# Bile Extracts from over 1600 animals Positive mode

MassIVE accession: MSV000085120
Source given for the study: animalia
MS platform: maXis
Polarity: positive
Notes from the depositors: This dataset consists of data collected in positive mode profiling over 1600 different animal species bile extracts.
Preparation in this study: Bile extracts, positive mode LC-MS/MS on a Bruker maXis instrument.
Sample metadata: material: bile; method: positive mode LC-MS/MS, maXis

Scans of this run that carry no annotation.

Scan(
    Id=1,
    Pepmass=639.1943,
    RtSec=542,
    x=[639.190, 301.136, 200.952, 637.226, 637.180, 226.947, 245.083, 158.966, 311.304, 315.157, 175.032, 218.922, 313.169, 232.904, 365.134, 176.065, 283.265, 264.269, 134.999, 242.941, 256.876, 299.045, 636.244, 636.300, 300.068, 636.171, 636.202, 244.977, 605.065, 637.391],
    intensity=[1000, 715, 370, 212, 182, 156, 139, 129, 109, 98, 91, 89, 81, 70, 70, 66, 64, 61, 59, 59, 57, 54, 53, 51, 50, 48, 48, 46, 45, 44]
)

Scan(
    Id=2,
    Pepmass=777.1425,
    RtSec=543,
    x=[777.141, 200.948, 226.950, 775.183, 299.050, 336.926, 158.967, 368.867, 301.135, 184.071, 174.955, 216.927, 245.079, 355.071, 575.524, 448.350, 259.056, 302.145, 404.904, 356.063, 437.137, 597.499, 300.897, 310.928, 135.012, 311.011, 359.025, 380.940, 640.812, 775.069, 472.887, 502.333, 242.943, 430.884, 184.852, 243.941],
    intensity=[1000, 112, 49, 38, 36, 35, 32, 24, 22, 21, 18, 18, 18, 17, 16, 14, 14, 14, 14, 13, 13, 13, 13, 12, 12, 12, 12, 12, 12, 12, 12, 12, 11, 11, 11, 11]
)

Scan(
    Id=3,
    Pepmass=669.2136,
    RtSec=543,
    x=[669.205, 200.952, 667.194, 226.947, 245.082, 135.004, 326.916, 311.277, 283.271, 158.969, 260.947, 352.808, 666.187, 216.906, 270.970, 611.178, 336.930, 284.984, 613.170, 265.269, 264.275, 328.896, 132.986, 140.062, 308.839, 310.920, 448.938, 191.118, 397.917, 264.908, 294.939, 397.040, 667.354],
    intensity=[1000, 531, 377, 336, 179, 130, 82, 81, 75, 70, 68, 59, 56, 55, 54, 51, 51, 50, 50, 49, 48, 48, 48, 46, 46, 45, 44, 44, 44, 43, 43, 43, 42]
)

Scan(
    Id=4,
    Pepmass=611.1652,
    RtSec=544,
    x=[611.163, 200.951, 135.003, 283.259, 608.506, 609.138, 216.925, 336.918, 202.953, 245.079, 310.301, 609.491, 198.961, 201.953, 142.959, 254.253, 388.860, 544.200, 148.950, 97.052, 135.998, 208.966, 255.247, 341.141, 356.076, 226.956, 269.991],
    intensity=[1000, 686, 117, 67, 67, 64, 55, 54, 51, 40, 38, 36, 34, 33, 32, 32, 31, 29, 28, 28, 27, 27, 27, 27, 26, 26, 26]
)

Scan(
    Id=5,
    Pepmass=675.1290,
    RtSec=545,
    x=[349.058, 200.951, 350.063, 336.927, 673.180, 158.963, 216.923, 226.934, 268.939, 270.979, 218.925, 390.089, 672.205, 134.996, 351.069, 208.961, 310.921, 285.005, 672.373, 608.507, 404.854, 320.866, 672.109, 301.139, 671.209, 149.024, 160.946, 378.920, 184.024],
    intensity=[1000, 678, 156, 117, 66, 54, 45, 45, 38, 38, 37, 37, 32, 31, 31, 31, 31, 29, 29, 29, 28, 28, 27, 25, 25, 24, 24, 24, 24]
)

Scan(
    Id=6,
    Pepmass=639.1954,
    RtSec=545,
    x=[639.195, 301.136, 200.950, 637.205, 637.156, 283.255, 216.920, 226.937, 134.999, 636.140, 302.145, 301.062, 636.195, 228.941, 162.053, 158.971, 311.258, 167.053, 184.874, 158.947, 245.074, 636.260, 234.903, 233.925, 311.314, 174.946, 252.869, 336.939, 264.212, 219.171, 132.987, 179.061, 232.879, 500.946],
    intensity=[1000, 202, 172, 165, 102, 75, 72, 63, 55, 44, 42, 41, 41, 40, 35, 35, 35, 31, 30, 29, 28, 28, 27, 26, 26, 25, 25, 24, 24, 23, 23, 23, 21, 21]
)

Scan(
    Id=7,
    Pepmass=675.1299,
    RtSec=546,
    x=[200.952, 349.054, 350.060, 336.925, 226.949, 673.165, 216.916, 158.958, 218.919, 672.198, 201.962, 135.009, 356.068, 245.081, 348.965, 367.070, 200.859, 134.979, 673.515, 390.079, 394.142, 672.088, 673.266, 404.911, 276.906, 300.164, 249.128, 252.850, 230.941],
    intensity=[1000, 912, 291, 163, 150, 81, 70, 64, 60, 59, 55, 45, 44, 40, 40, 39, 39, 39, 39, 38, 36, 35, 35, 33, 31, 31, 31, 31, 30]
)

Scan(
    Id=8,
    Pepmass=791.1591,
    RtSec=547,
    x=[791.160, 226.951, 184.073, 200.953, 301.141, 216.929, 789.183, 158.956, 789.276, 135.001, 515.319, 516.295, 216.899, 725.559, 352.901, 352.801, 349.050, 420.881, 515.829, 789.358, 564.708, 244.971, 787.143, 353.880, 268.992, 789.135, 787.240, 378.017, 493.754, 655.868, 172.982, 299.059, 302.141, 420.848],
    intensity=[1000, 144, 93, 77, 60, 56, 53, 31, 29, 27, 25, 25, 24, 24, 22, 22, 20, 20, 19, 19, 18, 18, 18, 18, 17, 17, 17, 16, 16, 16, 16, 15, 15, 15]
)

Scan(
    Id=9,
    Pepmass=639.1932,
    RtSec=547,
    x=[639.196, 301.143, 283.258, 200.945, 637.189, 311.301, 637.147, 301.113, 174.957, 245.078, 226.949, 158.965, 311.274, 216.927, 162.048, 311.249, 636.168, 284.270, 315.111, 315.156, 301.084, 368.919, 312.965, 264.269, 300.046, 242.930, 316.132, 360.309, 302.143, 239.082, 164.921, 312.247, 316.174, 578.491, 310.846, 336.921],
    intensity=[1000, 481, 397, 264, 258, 202, 190, 177, 172, 154, 144, 117, 99, 89, 80, 80, 80, 76, 74, 73, 72, 71, 70, 69, 67, 61, 61, 59, 58, 57, 56, 56, 56, 56, 53, 51]
)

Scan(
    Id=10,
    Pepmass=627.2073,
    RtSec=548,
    x=[625.176, 301.139, 302.141, 349.058, 226.951, 216.923, 158.964, 218.917, 350.065, 624.983, 303.142, 200.951, 319.147, 135.003],
    intensity=[1000, 968, 228, 117, 98, 68, 63, 26, 26, 25, 24, 23, 22, 22]
)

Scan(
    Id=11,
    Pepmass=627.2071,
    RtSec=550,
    x=[301.139, 625.176, 302.139, 349.051, 226.947, 158.967, 216.923, 200.950, 350.070, 218.922, 299.122, 301.023, 319.156, 299.178],
    intensity=[1000, 373, 179, 147, 83, 57, 54, 33, 27, 25, 23, 23, 22, 21]
)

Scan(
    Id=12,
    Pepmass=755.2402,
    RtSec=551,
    x=[755.230, 245.080, 226.949, 184.074, 753.091, 752.104, 685.233, 200.951, 158.965, 216.922, 753.233, 570.515, 686.241, 691.130, 684.229, 694.366, 146.983, 753.013, 752.960, 243.944, 354.889, 243.061, 695.474, 301.147, 362.929, 134.995, 246.074, 683.261, 245.033, 336.927, 244.943, 218.916, 570.478, 694.531, 227.933, 260.935],
    intensity=[1000, 534, 493, 472, 284, 275, 233, 230, 211, 198, 182, 135, 118, 117, 108, 94, 93, 93, 90, 86, 85, 83, 74, 74, 71, 70, 70, 68, 67, 66, 65, 64, 64, 63, 62, 61]
)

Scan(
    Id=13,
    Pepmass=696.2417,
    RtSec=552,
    x=[693.131, 694.140, 257.114, 226.951, 245.075, 216.927, 301.141, 693.042, 301.122, 692.130, 693.293, 355.065, 218.918, 694.280, 200.954, 258.112, 158.961, 321.145, 421.220, 246.090, 117.075, 286.990, 252.872, 120.987, 281.045, 148.929, 358.855, 163.037, 257.005, 369.205, 228.954, 217.932, 367.088, 692.056],
    intensity=[1000, 614, 471, 381, 277, 147, 128, 122, 115, 88, 88, 86, 84, 79, 63, 60, 56, 52, 52, 50, 49, 47, 45, 44, 44, 41, 40, 39, 39, 38, 35, 35, 35, 34]
)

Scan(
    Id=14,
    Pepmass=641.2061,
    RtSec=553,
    x=[641.210, 639.180, 283.264, 311.289, 638.175, 226.956, 301.142, 158.969, 365.133, 638.544, 299.056, 315.123, 637.154, 225.040, 117.072, 356.188, 287.161, 125.060, 437.194, 523.161, 198.132],
    intensity=[1000, 252, 144, 113, 106, 96, 91, 74, 64, 62, 60, 56, 41, 39, 39, 36, 35, 35, 35, 34, 34]
)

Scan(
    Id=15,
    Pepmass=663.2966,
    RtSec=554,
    x=[663.295, 149.023, 355.070, 327.082, 299.146, 285.001, 661.213, 252.878, 311.291, 320.821, 661.261, 661.499, 661.314, 301.099, 270.986, 303.009, 171.120, 278.173, 661.114, 167.056, 300.084, 659.503, 150.029, 660.217],
    intensity=[1000, 393, 142, 141, 126, 110, 108, 93, 91, 85, 78, 78, 69, 67, 66, 64, 63, 63, 59, 55, 55, 55, 54, 54]
)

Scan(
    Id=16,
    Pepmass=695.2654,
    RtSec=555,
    x=[695.276, 693.142, 692.148, 226.951, 216.925, 245.075, 693.280, 257.114, 692.092, 693.209, 158.963, 218.920, 301.152, 692.294, 693.367, 692.244, 349.044, 177.055, 285.003, 365.225, 301.121, 262.155, 299.064, 300.288, 356.157, 311.292, 461.382, 270.977, 216.884, 184.891, 200.954],
    intensity=[1000, 395, 326, 295, 276, 208, 131, 115, 112, 111, 85, 84, 71, 47, 47, 45, 44, 43, 43, 42, 40, 38, 38, 38, 38, 37, 36, 36, 35, 35, 35]
)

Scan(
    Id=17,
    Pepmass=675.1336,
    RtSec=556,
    x=[349.057, 673.171, 672.171, 200.953, 350.055, 367.067, 226.952, 671.169, 336.926, 673.026, 672.047, 673.248, 351.062, 672.011],
    intensity=[1000, 589, 538, 214, 159, 92, 60, 56, 43, 37, 29, 25, 24, 21]
)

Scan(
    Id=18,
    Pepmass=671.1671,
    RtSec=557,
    x=[671.166, 349.059, 669.211, 200.951, 226.952, 270.983, 225.043, 357.071, 345.193, 328.085, 668.219, 350.067, 669.155, 629.384, 630.382, 223.059, 216.926, 226.924, 227.047, 669.432, 134.997, 355.054, 441.295, 158.963, 347.167, 205.954, 225.110, 329.240, 301.066, 668.167, 302.075, 186.049, 165.074, 528.861],
    intensity=[1000, 271, 68, 44, 44, 41, 30, 29, 28, 24, 24, 23, 21, 20, 20, 18, 18, 18, 17, 16, 15, 15, 15, 15, 14, 13, 12, 12, 12, 12, 12, 12, 11, 11]
)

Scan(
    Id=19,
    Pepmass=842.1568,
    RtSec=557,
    x=[842.159, 226.951, 200.951, 362.925, 378.906, 336.924, 839.229, 430.901, 269.078, 294.938, 227.954, 216.925, 299.059, 839.276, 270.087, 404.920, 361.159, 361.881, 430.823, 336.883, 504.740, 134.991, 295.941, 200.918, 412.867, 363.012],
    intensity=[1000, 615, 86, 83, 73, 68, 64, 58, 57, 55, 49, 44, 41, 37, 35, 34, 34, 34, 34, 33, 33, 32, 31, 31, 31, 30]
)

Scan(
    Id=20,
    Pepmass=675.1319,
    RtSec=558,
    x=[349.058, 200.952, 673.163, 672.162, 350.061, 367.071, 226.951, 350.015, 216.923, 351.071, 671.176, 368.068, 135.003, 349.219, 673.010, 336.932, 301.137],
    intensity=[1000, 284, 264, 241, 208, 69, 56, 45, 43, 40, 31, 26, 25, 24, 22, 21, 21]
)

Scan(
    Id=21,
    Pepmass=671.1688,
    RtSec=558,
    x=[671.165, 349.059, 629.371, 630.378, 629.310, 669.226, 200.955, 216.925, 226.949, 135.003, 270.988, 327.078, 669.336, 631.373, 367.062, 356.066, 158.964, 260.910, 301.156, 279.081, 348.979, 629.265, 617.121, 225.037, 228.955, 619.131, 218.919, 299.069, 336.906, 287.078, 618.132],
    intensity=[1000, 732, 362, 221, 128, 122, 90, 81, 81, 69, 61, 59, 54, 54, 51, 49, 47, 38, 38, 38, 38, 38, 37, 37, 37, 36, 33, 33, 32, 31, 31]
)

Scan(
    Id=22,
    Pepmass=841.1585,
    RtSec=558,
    x=[841.157, 226.950, 430.900, 362.923, 294.937, 200.947, 158.962, 839.337, 336.934, 378.912, 349.068, 357.078, 362.856, 839.189, 227.955, 838.211, 158.947, 174.953, 419.990, 514.900, 511.393, 218.934, 420.847, 269.074, 430.856, 216.913, 404.908, 500.979, 491.053, 838.352, 363.934, 368.888, 620.444, 486.882, 498.886, 819.630],
    intensity=[1000, 229, 52, 52, 35, 32, 30, 29, 26, 22, 22, 19, 17, 17, 16, 16, 16, 16, 15, 15, 14, 14, 14, 13, 13, 13, 13, 13, 13, 13, 12, 12, 12, 11, 11, 11]
)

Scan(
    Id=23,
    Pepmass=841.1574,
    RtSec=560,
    x=[841.157, 226.951, 362.928, 430.918, 158.961, 200.951, 294.938, 216.922, 839.210, 135.004, 359.006, 430.856, 269.000, 378.934, 360.042, 296.953, 364.970, 218.921, 167.053, 404.930, 431.920, 617.205, 336.923, 524.775, 839.344, 352.804, 133.995, 330.254, 226.888, 311.914, 368.872, 320.834],
    intensity=[1000, 597, 182, 141, 106, 86, 67, 51, 47, 38, 36, 36, 32, 31, 29, 28, 28, 26, 26, 26, 26, 26, 25, 25, 25, 24, 24, 23, 23, 23, 23, 23]
)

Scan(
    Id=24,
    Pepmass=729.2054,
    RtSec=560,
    x=[729.206, 184.075, 226.951, 727.208, 218.919, 727.169, 216.917, 252.873, 686.472, 310.925, 388.840, 270.985, 204.066, 727.459, 725.238, 726.147, 200.956, 301.061, 447.322, 158.966, 392.841, 673.181, 725.140, 701.737, 301.148, 726.302, 149.021, 180.876, 422.511, 358.857],
    intensity=[1000, 54, 44, 39, 36, 31, 30, 23, 23, 22, 21, 21, 20, 20, 20, 19, 18, 16, 16, 16, 15, 15, 15, 15, 15, 14, 14, 14, 14, 14]
)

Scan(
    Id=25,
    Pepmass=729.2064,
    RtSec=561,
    x=[729.208, 226.948, 727.205, 158.958, 184.068, 727.148, 320.856, 675.170, 685.437, 135.009, 349.049, 270.990, 685.384, 388.863, 216.922, 454.951, 260.944, 726.202, 429.067, 727.540, 167.056, 312.035, 673.156, 299.036, 359.013, 557.280],
    intensity=[1000, 37, 32, 32, 24, 14, 14, 13, 12, 11, 11, 11, 10, 10, 10, 10, 10, 10, 9, 9, 8, 8, 8, 8, 8, 7]
)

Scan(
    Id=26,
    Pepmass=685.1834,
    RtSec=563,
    x=[685.184, 683.239, 216.925, 226.952, 245.076, 158.965, 683.152, 218.917, 216.895, 225.032, 560.472, 561.503, 683.098, 355.074, 560.499, 246.078, 223.064, 244.981, 352.896, 350.059, 358.075, 299.061, 682.225, 301.130, 226.040, 342.857, 357.024, 349.054, 301.053, 356.058, 243.948, 264.244, 362.928, 358.032, 300.065, 357.061],
    intensity=[1000, 67, 65, 47, 40, 35, 28, 25, 22, 20, 20, 20, 19, 18, 18, 16, 15, 15, 15, 15, 14, 13, 13, 13, 13, 13, 12, 11, 11, 11, 10, 10, 10, 10, 10, 10]
)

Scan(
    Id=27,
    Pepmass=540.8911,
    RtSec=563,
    x=[264.267, 200.953, 265.272, 252.267, 282.271, 135.007, 283.276, 270.976, 226.952, 213.115, 336.927, 266.267, 268.929, 253.271, 134.969, 95.088, 158.963, 252.895, 264.190, 538.511, 226.859, 404.915, 301.152, 201.959, 206.896, 213.146, 252.876, 336.893, 247.199, 502.487, 211.187],
    intensity=[1000, 977, 261, 248, 205, 162, 110, 86, 79, 69, 59, 52, 47, 46, 43, 42, 42, 42, 40, 40, 38, 38, 36, 34, 33, 33, 32, 31, 30, 29, 28]
)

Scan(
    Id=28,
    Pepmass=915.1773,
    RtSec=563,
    x=[915.182, 226.951, 216.923, 200.951, 301.063, 336.925, 299.053, 243.930, 856.215, 404.922, 368.886, 855.235, 855.183, 284.883, 420.870, 378.905, 530.863, 158.963, 430.073, 176.055, 663.828, 913.380, 858.197, 243.083, 384.863, 302.153, 398.915, 688.786, 343.209, 362.925, 312.023, 912.319, 857.226, 882.740],
    intensity=[1000, 312, 238, 112, 92, 83, 75, 70, 63, 58, 57, 55, 52, 52, 48, 46, 45, 45, 44, 43, 42, 42, 42, 41, 41, 40, 40, 40, 38, 38, 38, 38, 37, 37]
)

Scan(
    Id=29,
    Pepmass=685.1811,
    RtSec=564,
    x=[685.181, 216.926, 245.077, 226.942, 349.065, 683.227, 200.951, 682.224, 560.503, 357.063, 158.964, 285.010, 299.063, 355.069, 277.096, 218.924, 355.046, 297.286, 227.055, 167.056, 224.066, 134.995, 356.071, 227.962, 225.057, 149.038, 683.085, 671.706, 243.941, 223.063, 270.972, 619.464, 681.503, 361.962, 290.918, 362.024],
    intensity=[1000, 57, 28, 27, 25, 21, 16, 14, 14, 14, 12, 11, 11, 10, 9, 9, 9, 9, 9, 8, 8, 8, 8, 7, 7, 7, 7, 6, 6, 6, 6, 6, 6, 6, 6, 5]
)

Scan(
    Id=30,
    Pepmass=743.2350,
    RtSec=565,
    x=[743.237, 200.950, 336.925, 216.923, 270.974, 226.952, 741.197, 404.909, 741.287, 200.899, 421.236, 218.921, 355.067, 337.913, 689.194, 740.214, 221.058, 740.170, 301.142, 135.003, 143.089, 560.474, 408.083, 700.501, 150.924, 739.225, 185.114, 349.061, 350.062, 192.931, 290.953, 134.973, 286.907, 479.778, 521.093],
    intensity=[1000, 837, 389, 256, 252, 246, 228, 121, 114, 105, 100, 98, 91, 83, 81, 74, 73, 72, 70, 69, 67, 66, 64, 64, 63, 61, 60, 60, 58, 57, 57, 55, 54, 54, 54]
)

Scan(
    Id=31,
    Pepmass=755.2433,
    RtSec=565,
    x=[755.240, 533.145, 226.929, 226.947, 753.111, 717.161, 158.966, 216.925, 200.955, 753.196, 216.911, 245.075, 534.139, 218.920, 694.505, 184.063, 534.166, 719.170, 206.886, 570.521, 752.245, 326.895, 413.799, 352.906, 717.078, 416.968, 686.180, 533.105, 553.117, 164.011, 245.025, 127.145, 473.073, 268.914, 176.069, 394.888],
    intensity=[1000, 235, 138, 129, 118, 105, 97, 96, 89, 86, 81, 77, 77, 67, 66, 65, 62, 52, 50, 50, 50, 48, 41, 40, 40, 39, 39, 37, 35, 35, 34, 34, 34, 33, 33, 33]
)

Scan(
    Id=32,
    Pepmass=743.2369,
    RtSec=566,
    x=[743.242, 200.952, 336.931, 226.949, 216.921, 521.148, 158.961, 741.204, 421.222, 741.304, 404.900, 244.980, 270.977, 174.961, 362.923, 301.140, 349.062, 523.155, 311.970, 674.621, 254.977, 349.018, 421.460, 472.899, 280.985, 347.001],
    intensity=[1000, 437, 113, 103, 101, 85, 67, 48, 41, 39, 36, 33, 31, 28, 27, 25, 22, 21, 20, 20, 20, 20, 20, 20, 20, 19]
)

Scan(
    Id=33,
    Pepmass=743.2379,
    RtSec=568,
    x=[743.237, 200.952, 336.919, 741.204, 226.951, 216.917, 135.002, 521.153, 200.920, 158.962, 245.061, 349.055, 270.976, 522.153, 521.103, 404.916, 461.217, 359.034, 421.245, 214.982, 184.045, 342.871, 343.229, 740.250, 271.984, 473.898, 465.286, 164.922, 741.367],
    intensity=[1000, 388, 145, 132, 108, 102, 91, 81, 80, 72, 65, 54, 54, 44, 42, 40, 39, 38, 35, 31, 30, 27, 26, 26, 26, 26, 25, 24, 23]
)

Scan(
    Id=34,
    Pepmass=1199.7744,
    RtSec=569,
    x=[1199.783, 1197.775, 1197.679, 355.075, 1197.548, 121.101, 226.961, 1197.217],
    intensity=[1000, 58, 20, 16, 13, 13, 11, 11]
)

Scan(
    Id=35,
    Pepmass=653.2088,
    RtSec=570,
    x=[653.207, 216.923, 651.184, 264.259, 200.944, 190.931, 226.943, 135.009],
    intensity=[1000, 108, 95, 76, 73, 57, 54, 38]
)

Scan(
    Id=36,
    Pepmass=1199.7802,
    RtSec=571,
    x=[1199.779, 1197.776, 226.958, 420.879, 573.930, 462.883, 158.964, 217.909, 516.932, 842.433, 270.940, 200.945, 786.334, 1198.239],
    intensity=[1000, 30, 22, 18, 15, 13, 12, 11, 11, 11, 11, 10, 10, 10]
)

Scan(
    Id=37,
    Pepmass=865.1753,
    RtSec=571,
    x=[865.181, 539.406, 226.950, 135.003, 200.968, 862.212, 301.146, 454.853, 863.251, 387.886, 193.195, 362.893, 539.343, 164.931, 218.885],
    intensity=[1000, 153, 102, 102, 59, 57, 46, 44, 43, 42, 40, 36, 35, 33, 33]
)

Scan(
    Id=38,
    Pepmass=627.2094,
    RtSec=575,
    x=[301.137, 216.920, 349.054, 226.948, 302.140, 158.963, 218.918, 303.145, 200.953, 349.012, 350.065, 560.489, 226.916, 319.154, 135.004, 302.091],
    intensity=[1000, 169, 148, 146, 134, 52, 48, 42, 39, 39, 38, 24, 23, 22, 22, 20]
)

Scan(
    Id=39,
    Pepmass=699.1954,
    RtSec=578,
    x=[699.198, 226.949, 158.963, 697.187, 216.923, 645.368, 200.955, 301.142, 135.001, 184.072, 696.235, 562.487, 646.374, 362.927, 228.965, 356.067, 645.308, 244.976, 270.975, 657.372, 646.320, 696.129, 176.066, 357.070, 300.972, 336.911, 291.904, 326.827, 149.098, 227.957, 322.127],
    intensity=[1000, 238, 57, 50, 49, 35, 32, 27, 26, 23, 20, 20, 20, 19, 18, 17, 15, 15, 14, 14, 13, 13, 12, 11, 11, 11, 11, 11, 11, 10, 10]
)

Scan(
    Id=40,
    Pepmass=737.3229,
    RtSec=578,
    x=[737.321, 226.952, 200.950, 672.626, 149.021, 672.596, 359.033, 270.972, 734.165, 216.896, 735.275, 158.968, 167.055, 158.945, 184.051, 735.182, 184.072, 299.164, 216.929, 158.926, 673.509, 673.624, 326.897, 368.905, 328.897, 484.823, 362.879, 167.026, 336.896, 294.909, 336.926, 401.938, 694.211, 271.964, 186.981, 200.920],
    intensity=[1000, 427, 213, 116, 108, 89, 72, 64, 50, 49, 48, 47, 47, 41, 41, 38, 38, 37, 35, 34, 33, 32, 31, 31, 30, 30, 29, 28, 27, 27, 27, 27, 27, 26, 26, 26]
)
